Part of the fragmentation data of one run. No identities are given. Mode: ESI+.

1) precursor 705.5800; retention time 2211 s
184.0399 100
185.0317 32
186.0315 13
687.5787 18

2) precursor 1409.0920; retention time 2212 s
703.6130 51
704.6011 61
705.7419 10
706.5864 67
707.5604 63
717.5983 4
718.5933 4
720.5765 7
721.6475 7
887.6593 4
888.6975 5
889.6532 82
890.6285 100
1351.1632 3

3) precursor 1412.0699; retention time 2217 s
703.6252 3
704.6775 8
705.7966 11
706.5778 100
707.5750 11
708.5684 9
709.6649 4
720.6146 14
889.7112 9
890.6616 12
891.6542 14
892.7375 8
1353.1031 3

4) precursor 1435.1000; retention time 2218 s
703.6099 61
704.6078 12
705.6790 6
717.5684 3
730.5549 6
731.5691 14
732.5889 71
746.6705 9
913.6573 7
914.6521 17
915.6437 100
916.3356 4

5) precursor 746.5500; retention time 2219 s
184.0418 100
185.0120 23
185.9995 11
264.3246 2
359.3452 5
362.2138 82
385.2574 27
386.1946 3
388.2676 23
605.5284 15
687.4233 5
728.5408 20
729.6068 4

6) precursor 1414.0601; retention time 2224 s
706.5742 56
707.5709 100
708.5742 59
709.5969 2
720.5716 6
721.5591 13
722.5673 8
889.6794 2
890.6399 5
891.6315 6
892.6245 3
1355.0215 6

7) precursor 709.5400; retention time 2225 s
184.0718 100
185.0754 37
186.0761 31
187.0795 4

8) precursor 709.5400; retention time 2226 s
184.0043 100
185.0040 43
185.9894 34
186.9895 5
653.4959 3

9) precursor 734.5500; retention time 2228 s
183.9966 100
185.0038 27
186.0161 11
376.2201 4

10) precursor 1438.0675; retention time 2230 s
704.5716 4
705.5986 4
706.5460 85
720.5560 13
732.5234 100
733.5355 6
734.6185 5
746.5920 12
889.6453 4
915.6302 5
916.6202 5
917.6936 9
918.6599 4
1379.1331 6

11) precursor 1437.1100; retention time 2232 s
703.5776 37
704.6129 65
705.6067 34
706.5640 13
707.5292 9
730.6232 15
731.6591 14
732.5834 45
733.5817 85
734.5909 46
747.6313 8
915.6726 54
916.6515 100
917.6698 89

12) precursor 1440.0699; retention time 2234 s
706.5837 54
707.5833 88
708.5922 48
720.6655 10
721.6014 16
722.7234 7
732.5894 63
733.5919 100
734.5970 70
746.5884 8
747.6382 16
748.6705 9
917.7581 6
1381.0570 11

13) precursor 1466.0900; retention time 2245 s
706.5736 4
732.5939 58
733.5927 100
734.5743 58
746.5820 8
747.6802 15
748.6858 9
759.6137 3
760.6152 6
915.6476 3
916.6393 5
917.7146 5
1407.0879 6

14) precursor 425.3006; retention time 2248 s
165.0802 2
175.1183 7
203.0951 38
204.1227 3
205.0999 2
221.0862 2
233.1505 5
243.0740 3
257.0832 26
313.1520 20
368.2428 4
369.2274 100
397.3069 3
407.3022 5

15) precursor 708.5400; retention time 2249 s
184.0721 100
185.0756 29
186.0763 13

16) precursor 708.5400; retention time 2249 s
184.0031 100
184.9863 33
185.9977 14

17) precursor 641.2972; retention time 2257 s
249.2002 3
267.2218 59
339.9888 20
420.2251 2
528.3027 3
583.3463 4
584.3368 33
585.3544 16
622.5859 2
624.2076 100

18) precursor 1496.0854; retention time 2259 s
706.6092 5
732.5898 81
746.7262 10
764.5974 100
778.6397 12
790.6449 4
915.5939 5
947.6804 5
1437.2000 3

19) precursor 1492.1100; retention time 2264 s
732.5410 68
733.5650 93
734.5629 47
746.6014 10
747.5912 13
748.5560 9
758.5719 53
759.5846 100
760.5859 75
772.6172 8
773.6128 15
774.6312 12
916.6604 5
1433.0847 14

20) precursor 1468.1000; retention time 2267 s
732.5769 25
733.5908 71
734.5917 100
735.5971 78
736.5894 29
747.6292 10
748.6440 15
749.5939 13
764.6055 9
765.6145 8
917.6532 6
947.5977 6
948.6646 11
1409.1219 9

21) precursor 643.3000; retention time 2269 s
267.2049 39
268.2054 14
269.2056 14
339.9046 6
341.0967 5
341.9520 12
587.4592 2
625.3445 12
626.2697 100

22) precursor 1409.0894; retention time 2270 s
677.6404 2
685.6300 2
703.6068 60
704.5679 3
705.8522 4
706.5817 69
717.7263 3
720.5806 9
732.6049 2
889.6023 100
890.3971 3

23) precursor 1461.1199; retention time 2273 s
703.5897 50
717.6295 3
728.5712 4
729.5916 17
732.6089 16
754.6282 2
755.6583 3
758.5733 75
772.5861 10
915.6202 17
941.6301 100
1401.9893 2

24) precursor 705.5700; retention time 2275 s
99.0590 2
124.9981 3
184.0717 100
185.0755 26
186.0762 10
213.9698 2
242.7260 2
298.8818 2
322.2304 2
364.2160 2
378.8538 2
382.6994 2
515.3292 2
600.9916 2

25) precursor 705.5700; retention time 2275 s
184.0150 100
185.0069 29
185.9991 14
687.6186 14

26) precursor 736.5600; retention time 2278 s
184.0719 100
185.0754 42
186.0762 43
187.0798 9

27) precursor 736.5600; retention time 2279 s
184.0169 100
185.0185 49
186.0430 50
187.0309 16
188.0016 3
595.5122 8
677.6306 4
718.5267 3
719.5690 2

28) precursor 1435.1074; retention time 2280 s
685.6421 2
703.5869 60
717.5933 3
732.5531 70
746.6381 6
886.7943 2
915.6243 100

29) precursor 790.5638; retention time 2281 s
184.0224 34
524.3154 4
605.5608 100
649.5399 12

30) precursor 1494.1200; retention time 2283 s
732.6998 38
733.6089 73
734.5986 95
735.5911 68
736.6472 18
748.6942 13
758.5878 24
759.6310 63
760.6223 100
761.6208 98
762.6642 54
774.7009 18
775.6023 14
1435.1127 16

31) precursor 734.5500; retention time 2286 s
184.0269 100
185.0264 29
186.0217 13

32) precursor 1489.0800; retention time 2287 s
706.5591 65
707.5984 63
720.6201 11
721.6128 9
730.6364 6
732.6130 14
733.5809 10
756.6068 11
757.5649 14
782.6055 94
783.6195 100
796.6409 10
797.6207 11
1430.1914 9

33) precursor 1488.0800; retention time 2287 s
706.5662 77
720.5170 8
730.5483 4
732.5575 11
755.6361 4
756.6345 14
758.6677 3
782.5763 100
783.7174 3
796.5769 16
889.6304 5
965.6882 6
967.6854 3
1429.0297 6

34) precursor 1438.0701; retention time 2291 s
705.7795 2
706.5807 92
720.6123 13
732.5876 100
733.7861 2
746.6068 15
889.6910 5
915.7360 6
916.6395 3
917.7657 3
1379.0746 5

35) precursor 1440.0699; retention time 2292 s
706.5756 58
707.5684 90
708.6179 47
720.6157 6
721.5671 15
722.5861 7
732.5829 54
733.5790 100
734.5569 63
746.6815 9
747.6440 15
748.7233 7
916.7238 5
1381.1477 11

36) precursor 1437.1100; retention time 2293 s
679.6422 8
703.7031 31
704.5842 79
705.5824 45
732.6625 77
733.6487 75
734.7400 41
746.6903 11
758.6276 7
759.5959 11
915.7574 25
916.6591 99
917.6479 100
1378.1501 13

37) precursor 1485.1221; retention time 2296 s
702.5724 2
703.6075 52
717.6932 2
732.5861 2
733.6604 3
752.6119 4
753.6568 3
782.6064 84
783.6803 3
796.6863 9
885.6862 2
965.6705 100
1426.1061 3

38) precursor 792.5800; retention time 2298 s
184.0328 100
184.9139 6
605.5966 3
606.6206 5
607.6127 26
623.6043 2
649.6636 2
650.6034 4
651.5895 32
733.5479 4
774.5580 2

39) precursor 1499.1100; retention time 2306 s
716.7266 5
717.6509 5
732.5553 43
733.5768 45
746.6785 10
747.6138 10
766.6152 88
767.5883 100
780.6237 6
781.6309 11
782.6688 7
915.6844 5
916.7611 6
1440.0874 10

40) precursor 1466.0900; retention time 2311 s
706.6106 3
707.5355 4
732.5745 54
733.5914 100
734.5730 55
746.6154 8
747.5994 12
748.6809 8
758.6665 3
759.5839 4
760.6253 3
916.7196 5
917.6483 4
1407.0734 7

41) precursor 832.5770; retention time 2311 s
184.0286 100
633.6808 2
647.6102 3
648.5461 8
649.5316 3
771.5379 4
772.5401 49
773.5359 23

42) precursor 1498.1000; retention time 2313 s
716.6012 4
732.5626 51
733.5664 4
746.5721 13
766.5696 100
767.6422 2
780.5698 9
782.6864 2
792.6787 5
915.6106 8
949.7574 2
1439.1866 5

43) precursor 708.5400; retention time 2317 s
184.0719 100
185.0755 28
186.0762 13

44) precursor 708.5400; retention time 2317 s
184.0123 100
185.0168 32
186.0119 14
652.4372 6

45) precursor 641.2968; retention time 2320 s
249.2530 4
267.2512 60
340.0154 19
624.2185 100

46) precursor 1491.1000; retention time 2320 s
732.5946 94
733.6030 92
746.6619 11
747.6092 13
758.5773 100
759.5992 99
772.6152 13
773.6151 15
784.5786 3
915.6058 6
916.6794 6
941.7506 3
942.7390 6
1432.1921 11

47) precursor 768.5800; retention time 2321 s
184.0075 100
185.0029 24
186.0018 9
625.5183 3
627.5769 19
709.5870 4
750.5240 2

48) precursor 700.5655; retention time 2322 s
364.3450 3
520.5486 20
538.4576 10
641.4695 8
682.6061 100
683.6949 2

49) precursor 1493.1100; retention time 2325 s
732.6266 46
733.6259 83
734.6112 81
735.6301 33
747.6237 11
748.7206 11
758.6483 34
759.6387 89
760.6373 100
761.6522 51
773.6685 13
774.6725 12
943.7118 8
1434.1335 14

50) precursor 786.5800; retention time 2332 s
124.9988 6
184.0719 100
185.0754 22
186.0762 11

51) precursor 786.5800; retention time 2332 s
183.9976 100
184.9897 27
185.9840 12
601.5341 2
645.5120 7
727.5917 2
743.4697 9

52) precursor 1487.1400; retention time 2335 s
703.6782 6
704.6749 6
705.6362 49
729.6406 3
754.6667 3
782.5903 100
783.6671 5
784.6716 7
796.6581 9
941.7559 2
965.7522 74
966.9125 5
967.6868 7
1428.1667 2

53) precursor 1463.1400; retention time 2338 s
704.6272 3
705.6165 61
719.6989 5
758.6041 94
759.6994 6
772.6591 9
882.5953 2
941.6851 100
942.7535 5
943.7147 3

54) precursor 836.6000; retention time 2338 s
184.0053 100
184.9987 19
185.9796 4
651.5661 42
818.5748 2

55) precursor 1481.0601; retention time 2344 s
720.6759 26
721.6227 59
722.6536 59
723.5013 16
734.5948 17
748.6947 14
749.6783 12
758.7041 24
759.5901 100
760.6045 52
761.6855 26
774.7351 13
906.7109 14
1422.1854 14

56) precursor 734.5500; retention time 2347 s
184.0243 100
185.0331 27
186.0761 13
350.2395 6
385.2839 3

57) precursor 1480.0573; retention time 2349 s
720.6076 50
721.6520 70
722.6521 37
733.5912 14
734.5729 14
735.6428 13
746.7796 10
747.6747 16
748.6960 14
758.6176 50
759.6995 100
760.6343 76
773.7066 16
774.5996 10

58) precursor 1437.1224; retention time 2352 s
704.6039 2
705.6411 69
719.6912 4
732.6041 97
733.6129 4
746.6105 10
856.5610 2
915.6600 100
916.8004 3

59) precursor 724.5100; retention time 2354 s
359.2439 16
360.2427 31
361.2458 23
364.2481 70
365.2437 100
366.2203 53
366.8228 3
583.5368 6
668.3719 9
706.4990 33

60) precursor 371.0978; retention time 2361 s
91.0567 16
149.0432 3
266.9966 6
268.9760 8
281.0495 4
285.0073 100
299.0590 5
339.0365 2
355.0666 36

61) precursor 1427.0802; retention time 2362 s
688.7343 9
705.6932 19
706.6688 100
707.6808 67
719.5310 15
720.6816 87
721.6466 64
722.6404 32
733.4739 9
889.7770 14
903.9749 22
904.8458 42
905.6740 73
1368.3011 10

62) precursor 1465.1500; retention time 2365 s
705.6419 28
706.6511 61
707.6481 41
732.6179 36
733.6223 37
746.6088 6
758.6215 59
759.6316 100
760.6437 56
773.6771 9
941.7480 27
942.7336 75
943.7281 60
1406.2371 8

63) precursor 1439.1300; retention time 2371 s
705.5979 29
706.6086 70
707.6741 53
720.6447 7
721.6891 5
732.6010 59
733.5955 100
734.5915 43
746.6408 8
747.6707 11
915.6831 25
916.6472 73
917.6464 55
1380.1268 9

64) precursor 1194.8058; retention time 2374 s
563.2489 15
619.3458 20
675.3817 34
728.3717 5
729.3082 57
731.4579 52
785.3043 99
786.3254 3
787.4976 11
841.3496 100
843.5759 10
897.3727 60
899.6909 11
953.4530 18

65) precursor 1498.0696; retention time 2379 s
690.6383 26
705.7596 28
706.6705 55
707.6428 24
732.5837 62
740.6093 68
758.5732 33
766.6967 100
784.6978 29
791.6550 43
792.6898 63
793.6704 36
975.7461 32
1439.2173 22

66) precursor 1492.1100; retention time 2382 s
706.6009 10
707.6663 11
732.5884 52
733.5959 86
734.6047 49
747.7086 11
758.6194 59
759.6218 100
760.6140 60
773.6406 17
774.6069 10
785.6224 16
786.6448 14
1433.1007 12

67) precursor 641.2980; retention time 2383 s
249.3161 3
267.2454 54
340.0157 20
529.3895 3
570.6074 2
584.4585 6
585.4301 25
622.3424 4
624.1924 100

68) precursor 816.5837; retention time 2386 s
184.0106 100
506.4045 3
550.3536 18
605.6539 4
631.5964 32
675.5853 25
756.5405 2
757.5657 2
798.7621 2

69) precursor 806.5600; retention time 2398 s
184.0220 100
184.7767 3
623.5360 16
651.5962 4
746.5580 10
747.5443 99
748.5122 2

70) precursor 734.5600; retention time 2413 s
184.0329 100
185.0274 30
186.0210 12

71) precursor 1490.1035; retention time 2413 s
705.6010 2
706.5981 10
731.9584 3
732.6043 81
746.5913 14
758.5834 100
772.6432 13
784.6141 14
785.6283 3
915.6705 5
941.6454 5
967.6492 3
968.7590 4
1431.0706 8

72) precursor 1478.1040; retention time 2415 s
720.5576 72
732.5752 77
734.5801 12
746.5712 100
747.3348 4
758.5808 87
759.6129 2
760.5921 11
772.6302 14
903.5703 5
915.6364 3
929.6523 5
941.7607 7
1419.0977 11

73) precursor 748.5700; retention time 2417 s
184.0255 100
185.0036 30
186.0326 12
359.2368 14
364.2509 8
385.2579 3
388.2679 9
390.2772 54
730.5645 11

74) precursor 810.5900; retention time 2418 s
184.0336 100
185.0210 14
186.0025 3
528.2762 2
625.6188 2
669.5820 2

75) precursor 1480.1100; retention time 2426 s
690.6469 26
720.6212 26
721.5803 46
722.6473 20
732.6022 48
733.5729 80
734.5658 62
746.6722 61
747.5750 100
748.6569 59
758.6270 20
759.6611 42
760.6013 42
790.6101 44

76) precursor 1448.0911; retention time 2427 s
690.5679 80
704.6859 11
716.6931 13
732.6454 14
746.6652 3
758.6160 100
772.5916 11
873.6908 3
941.7440 7
1389.1934 7

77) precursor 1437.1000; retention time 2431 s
690.5779 81
691.5763 86
704.6269 12
705.6223 21
717.6572 10
720.6398 10
732.5801 10
746.6141 100
747.5808 95
760.6545 14
761.6596 14
915.6337 11
930.7407 9
1378.1354 13

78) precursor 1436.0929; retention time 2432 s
690.5798 79
704.5914 15
716.5992 7
720.5922 6
732.6573 2
733.7262 2
746.6021 100
760.6489 16
873.6631 4
916.7471 2
929.6826 10
1377.1780 6

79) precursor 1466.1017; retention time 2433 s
706.6127 5
707.5537 5
720.5417 88
732.5359 7
733.5742 12
734.5761 19
746.5793 100
747.5480 4
748.6642 3
759.6007 6
760.6396 19
903.6427 4
929.7140 5
1407.1714 7

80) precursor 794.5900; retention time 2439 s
184.0208 100
184.9896 20
186.0003 5
611.6281 3
652.5816 3
653.5829 24
735.5123 19

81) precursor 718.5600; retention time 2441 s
184.0210 100
185.0144 11
186.0261 3
576.5522 2
577.5543 18

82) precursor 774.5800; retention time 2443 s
183.9956 100
184.9987 27
185.9932 10
387.2629 4
388.2327 12
390.3082 6
414.2529 8
416.2720 2
633.5657 4
756.5145 5

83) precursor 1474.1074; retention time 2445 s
690.6040 73
692.7126 9
704.7037 9
716.6268 48
730.7006 7
742.6559 7
758.6443 51
772.7509 10
782.7646 6
783.7598 6
784.6726 100
798.6730 14
967.8434 7
1415.2120 6

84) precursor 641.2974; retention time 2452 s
249.2186 3
267.2361 63
303.2220 3
339.9977 20
529.3506 10
570.6025 2
584.4194 9
585.4367 100
586.2332 3
622.6297 4
623.6868 19
624.3084 92

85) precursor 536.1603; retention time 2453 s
149.0436 44
167.0540 14
221.0824 11
223.0618 9
225.0408 3
239.0931 6
264.2666 3
281.0490 64
299.0594 100
326.9627 3
341.0150 7
344.9734 24
359.0257 14
415.0331 35

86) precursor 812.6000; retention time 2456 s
184.0003 100
185.0019 22
185.9849 6
207.9667 2
605.5922 2
627.5369 49
671.5603 4
714.6272 2
725.5737 3
753.5054 16
769.5209 3
794.7045 3

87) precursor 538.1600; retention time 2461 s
149.0437 73
151.0404 19
167.0542 23
221.0826 12
281.0490 56
282.0493 29
283.0461 64
299.0595 96
300.0599 47
301.0566 100
344.9726 14
346.9715 35
361.0229 21
417.0314 59

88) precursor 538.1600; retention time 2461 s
281.0287 9
282.0266 5
283.0261 10
504.1940 6
505.1285 36
520.0945 18
521.1529 100

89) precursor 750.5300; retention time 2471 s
184.0360 2
266.2644 2
267.2623 3
364.2625 76
365.2700 100
366.2744 50
385.2876 18
386.2831 39
387.2763 29
388.2136 2
390.2635 4
609.5790 10
732.5741 36

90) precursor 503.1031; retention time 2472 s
91.0566 6
149.0435 100
167.0540 32
221.0824 19
225.0410 2
239.0928 13
281.0488 62
283.0278 3
299.0592 99
326.9630 9
341.0149 13
344.9732 63
359.0254 25
415.0328 36

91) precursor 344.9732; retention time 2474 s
121.0444 3
177.1581 4
179.1354 5
202.9364 4
233.0627 64
270.2916 4
271.2872 5
288.2626 49
289.2169 25
313.1949 100
326.2126 15
327.1754 65
328.2682 10
329.0357 6

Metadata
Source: Homo sapiens
Acquired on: LTQ Orbitrap Velos
Preparation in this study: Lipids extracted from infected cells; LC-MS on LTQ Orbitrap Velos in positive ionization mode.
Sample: method: lipidomics, positive ionization, LTQ Orbitrap Velos; dose: MOI 5; time: 0 h post-infection; material: cells; treatment: mock infection; strain: 2B4
Dataset: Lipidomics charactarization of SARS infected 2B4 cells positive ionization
